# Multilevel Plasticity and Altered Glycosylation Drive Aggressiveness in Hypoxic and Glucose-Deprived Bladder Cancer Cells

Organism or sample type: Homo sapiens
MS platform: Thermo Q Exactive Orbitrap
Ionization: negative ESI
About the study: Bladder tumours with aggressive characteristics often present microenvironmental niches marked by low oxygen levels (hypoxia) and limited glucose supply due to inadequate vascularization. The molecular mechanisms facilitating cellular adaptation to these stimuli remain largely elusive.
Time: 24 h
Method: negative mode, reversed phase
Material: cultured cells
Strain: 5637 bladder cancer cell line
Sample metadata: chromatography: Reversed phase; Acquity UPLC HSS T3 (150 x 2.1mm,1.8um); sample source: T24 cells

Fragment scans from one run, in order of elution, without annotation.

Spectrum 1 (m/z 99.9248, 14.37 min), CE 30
{"x": [80.976,80.995,99.925],
 "rel_int": [1,2,100]}

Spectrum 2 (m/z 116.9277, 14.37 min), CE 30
{"x": [66.009,90.009,99.925,100.925,116.928],
 "rel_int": [13,1,26,2,100]}

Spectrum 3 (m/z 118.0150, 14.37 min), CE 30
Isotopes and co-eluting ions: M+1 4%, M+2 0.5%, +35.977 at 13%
{"x": [66.009,100.925,118.015],
 "rel_int": [100,10,72]}

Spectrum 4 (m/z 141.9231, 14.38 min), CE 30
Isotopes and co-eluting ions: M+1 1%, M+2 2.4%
{"x": [99.925,100.925,109.933,141.923],
 "rel_int": [100,6,12,6]}

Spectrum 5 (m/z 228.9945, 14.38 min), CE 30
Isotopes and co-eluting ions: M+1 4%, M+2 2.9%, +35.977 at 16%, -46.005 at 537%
{"x": [68.995,112.985,125.995,165.026,165.038,200.172],
 "rel_int": [20,100,18,17,29,18]}

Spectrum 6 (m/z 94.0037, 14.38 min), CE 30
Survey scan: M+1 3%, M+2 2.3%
{"x": [66.009,66.017,79.956,94.004],
 "rel_int": [24,16,29,100]}

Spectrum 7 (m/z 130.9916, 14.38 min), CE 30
{"x": [61.987],
 "rel_int": [100]}

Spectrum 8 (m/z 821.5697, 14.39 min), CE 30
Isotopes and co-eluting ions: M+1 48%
{"x": [61.987,281.251],
 "rel_int": [100,7]}

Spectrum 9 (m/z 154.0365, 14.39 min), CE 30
{"x": [66.009,85.003,87.999,96.959,127.025,154.037],
 "rel_int": [14,70,97,16,100,5]}

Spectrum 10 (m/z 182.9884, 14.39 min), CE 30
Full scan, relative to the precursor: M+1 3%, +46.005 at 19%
{"x": [68.995,112.985],
 "rel_int": [55,100]}

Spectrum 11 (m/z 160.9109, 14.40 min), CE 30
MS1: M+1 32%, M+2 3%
{"x": [66.009,115.920,116.920,116.928,117.918,118.015,123.901,125.899,134.046,160.911],
 "rel_int": [25,61,11,8,9,30,11,20,8,100]}

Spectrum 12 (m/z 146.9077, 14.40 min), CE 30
{"x": [57.974,61.987,146.908],
 "rel_int": [11,100,7]}

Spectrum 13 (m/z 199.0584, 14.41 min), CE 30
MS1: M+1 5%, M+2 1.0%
{"x": [61.987,118.004],
 "rel_int": [100,4]}

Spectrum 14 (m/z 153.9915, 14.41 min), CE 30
{"x": [66.008,85.003,87.999,103.994,127.025,153.992],
 "rel_int": [6,67,100,6,66,65]}

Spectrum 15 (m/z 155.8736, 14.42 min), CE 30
{"x": [57.974,77.006,80.964,85.003,96.959,108.990,113.925,155.874],
 "rel_int": [100,22,28,31,5,9,19,87]}

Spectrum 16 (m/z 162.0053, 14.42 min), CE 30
{"x": [61.987,66.009,115.920,116.920,118.015,118.992],
 "rel_int": [19,53,100,10,80,8]}

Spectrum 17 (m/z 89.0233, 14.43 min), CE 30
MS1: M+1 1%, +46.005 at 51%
{"x": [69.550,89.023],
 "rel_int": [4,100]}

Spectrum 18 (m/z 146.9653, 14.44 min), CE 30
{"x": [57.974,61.987],
 "rel_int": [10,100]}

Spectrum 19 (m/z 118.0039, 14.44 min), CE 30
{"x": [66.009,100.925,118.004],
 "rel_int": [100,9,14]}

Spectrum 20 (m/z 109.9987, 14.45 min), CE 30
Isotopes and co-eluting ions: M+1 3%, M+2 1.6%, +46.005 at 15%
{"x": [65.997,66.009,99.925,109.999],
 "rel_int": [3,3,4,100]}

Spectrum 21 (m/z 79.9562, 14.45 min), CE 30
{"x": [79.956],
 "rel_int": [100]}

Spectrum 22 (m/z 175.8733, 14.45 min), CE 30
{"x": [95.916],
 "rel_int": [100]}

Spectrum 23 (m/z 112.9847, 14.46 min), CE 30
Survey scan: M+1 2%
{"x": [68.995],
 "rel_int": [100]}

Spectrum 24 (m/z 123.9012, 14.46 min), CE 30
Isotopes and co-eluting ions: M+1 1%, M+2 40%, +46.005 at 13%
{"x": [65.997,79.956,94.980,96.019,96.959,112.953,122.069,123.901],
 "rel_int": [3,9,8,21,14,2,2,100]}

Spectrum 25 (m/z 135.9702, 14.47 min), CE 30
{"x": [93.020,109.941,135.970],
 "rel_int": [4,100,13]}

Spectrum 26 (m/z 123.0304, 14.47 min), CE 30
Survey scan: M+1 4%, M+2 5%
{"x": [50.026,57.957,64.005,79.956,80.943,88.057,94.980,96.019],
 "rel_int": [5,5,6,10,5,6,9,100]}

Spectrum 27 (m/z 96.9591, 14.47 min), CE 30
{"x": [79.956,92.629,93.904,96.959],
 "rel_int": [2,1,1,100]}

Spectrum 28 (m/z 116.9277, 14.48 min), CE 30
{"x": [66.009,90.009,99.925,100.925,116.928],
 "rel_int": [14,3,29,2,100]}

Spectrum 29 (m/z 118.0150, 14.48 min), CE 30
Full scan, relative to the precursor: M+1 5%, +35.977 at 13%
{"x": [66.009,100.925,118.015],
 "rel_int": [100,8,77]}

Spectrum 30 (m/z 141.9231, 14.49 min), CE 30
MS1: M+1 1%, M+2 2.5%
{"x": [99.925,100.925,109.933,141.923],
 "rel_int": [100,8,13,8]}

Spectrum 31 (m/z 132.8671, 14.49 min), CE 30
{"x": [68.995,77.013,90.009,105.020,106.004,112.985,115.003,115.920,132.867],
 "rel_int": [58,3,6,3,3,16,4,47,100]}

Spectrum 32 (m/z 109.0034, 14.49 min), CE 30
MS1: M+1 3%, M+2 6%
{"x": [65.013,66.009,81.992,99.924],
 "rel_int": [23,44,100,30]}

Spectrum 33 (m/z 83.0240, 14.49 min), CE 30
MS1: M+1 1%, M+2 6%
{"x": [66.958,72.031,83.024],
 "rel_int": [4,2,100]}

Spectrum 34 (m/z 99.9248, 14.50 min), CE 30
{"x": [52.439,57.296,65.918,77.761,91.388,99.925],
 "rel_int": [1,1,1,1,2,100]}

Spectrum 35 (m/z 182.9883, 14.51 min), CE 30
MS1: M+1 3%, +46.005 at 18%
{"x": [68.995,112.985],
 "rel_int": [61,100]}

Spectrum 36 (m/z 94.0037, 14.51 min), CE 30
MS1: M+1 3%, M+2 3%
{"x": [66.008,67.001,79.956,94.004],
 "rel_int": [17,13,23,100]}

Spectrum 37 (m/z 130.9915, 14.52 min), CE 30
{"x": [61.987,115.920],
 "rel_int": [100,7]}

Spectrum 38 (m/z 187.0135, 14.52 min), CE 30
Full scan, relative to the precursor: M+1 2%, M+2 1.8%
{"x": [66.008,103.964,165.022,183.890,187.014],
 "rel_int": [60,45,100,46,71]}

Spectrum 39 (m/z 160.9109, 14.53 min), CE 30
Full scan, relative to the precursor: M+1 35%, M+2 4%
{"x": [66.009,90.009,115.920,116.920,116.927,117.918,118.015,123.901,125.899,160.911],
 "rel_int": [26,8,73,11,10,12,42,11,22,100]}

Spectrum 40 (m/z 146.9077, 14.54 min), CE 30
{"x": [57.975,61.987,146.908],
 "rel_int": [9,100,5]}

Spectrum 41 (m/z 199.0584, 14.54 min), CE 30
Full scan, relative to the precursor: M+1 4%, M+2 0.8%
{"x": [61.987],
 "rel_int": [100]}

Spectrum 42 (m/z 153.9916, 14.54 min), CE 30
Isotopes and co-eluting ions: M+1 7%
{"x": [66.009,85.003,87.999,96.959,103.994,127.025,153.992],
 "rel_int": [7,74,97,5,5,100,85]}

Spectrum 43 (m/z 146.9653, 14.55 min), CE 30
{"x": [57.974,61.987],
 "rel_int": [11,100]}

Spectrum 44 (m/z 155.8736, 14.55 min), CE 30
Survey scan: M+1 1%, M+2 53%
{"x": [57.974,77.005,79.956,80.964,85.003,108.990,113.925,155.874],
 "rel_int": [100,23,4,27,35,11,12,98]}

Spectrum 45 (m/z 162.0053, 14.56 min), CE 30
{"x": [61.987,66.009,115.920,116.920,118.015,118.992],
 "rel_int": [16,62,100,8,87,9]}

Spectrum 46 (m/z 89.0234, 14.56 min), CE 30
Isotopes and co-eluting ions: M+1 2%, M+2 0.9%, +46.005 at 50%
{"x": [53.895,83.068,87.095,89.023],
 "rel_int": [3,4,4,100]}

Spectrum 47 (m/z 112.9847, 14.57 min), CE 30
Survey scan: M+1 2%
{"x": [68.995],
 "rel_int": [100]}

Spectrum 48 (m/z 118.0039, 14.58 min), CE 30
{"x": [66.009,100.925,118.004],
 "rel_int": [100,9,13]}

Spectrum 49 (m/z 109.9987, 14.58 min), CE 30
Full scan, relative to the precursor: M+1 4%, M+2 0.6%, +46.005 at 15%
{"x": [65.997,66.008,66.015,74.089,99.925,109.999],
 "rel_int": [2,2,2,2,8,100]}

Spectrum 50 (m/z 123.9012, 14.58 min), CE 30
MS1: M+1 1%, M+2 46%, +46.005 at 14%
{"x": [61.984,65.997,79.956,94.980,96.019,96.959,113.153,118.159,123.901],
 "rel_int": [2,5,9,12,18,4,2,2,100]}

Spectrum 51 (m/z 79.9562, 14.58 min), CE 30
{"x": [79.956],
 "rel_int": [100]}

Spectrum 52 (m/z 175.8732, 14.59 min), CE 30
{"x": [95.916],
 "rel_int": [100]}

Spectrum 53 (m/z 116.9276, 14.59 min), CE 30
{"x": [66.009,90.009,99.925,100.925,116.928],
 "rel_int": [11,3,26,2,100]}

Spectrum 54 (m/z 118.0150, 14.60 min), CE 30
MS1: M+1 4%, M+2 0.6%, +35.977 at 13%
{"x": [66.009,100.925,118.015],
 "rel_int": [100,8,72]}

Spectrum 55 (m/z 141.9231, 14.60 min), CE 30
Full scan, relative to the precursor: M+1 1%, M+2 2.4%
{"x": [99.925,100.925,109.933,141.923],
 "rel_int": [100,6,11,7]}

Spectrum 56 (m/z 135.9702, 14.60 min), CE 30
{"x": [65.013,109.941,135.970],
 "rel_int": [4,100,12]}

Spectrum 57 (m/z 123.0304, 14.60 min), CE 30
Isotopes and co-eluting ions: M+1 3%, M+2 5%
{"x": [64.005,65.997,79.956,94.980,96.019],
 "rel_int": [5,7,5,10,100]}

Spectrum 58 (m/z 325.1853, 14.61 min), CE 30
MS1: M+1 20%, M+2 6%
{"x": [59.911,156.879,165.016,183.012,232.246,325.186],
 "rel_int": [4,5,12,24,6,100]}

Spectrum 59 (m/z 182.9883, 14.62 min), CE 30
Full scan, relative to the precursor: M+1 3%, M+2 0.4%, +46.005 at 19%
{"x": [68.995,112.985],
 "rel_int": [57,100]}

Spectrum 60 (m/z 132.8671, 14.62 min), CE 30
{"x": [68.995,90.009,106.003,112.985,115.003,115.920,132.867],
 "rel_int": [78,5,5,25,5,55,100]}
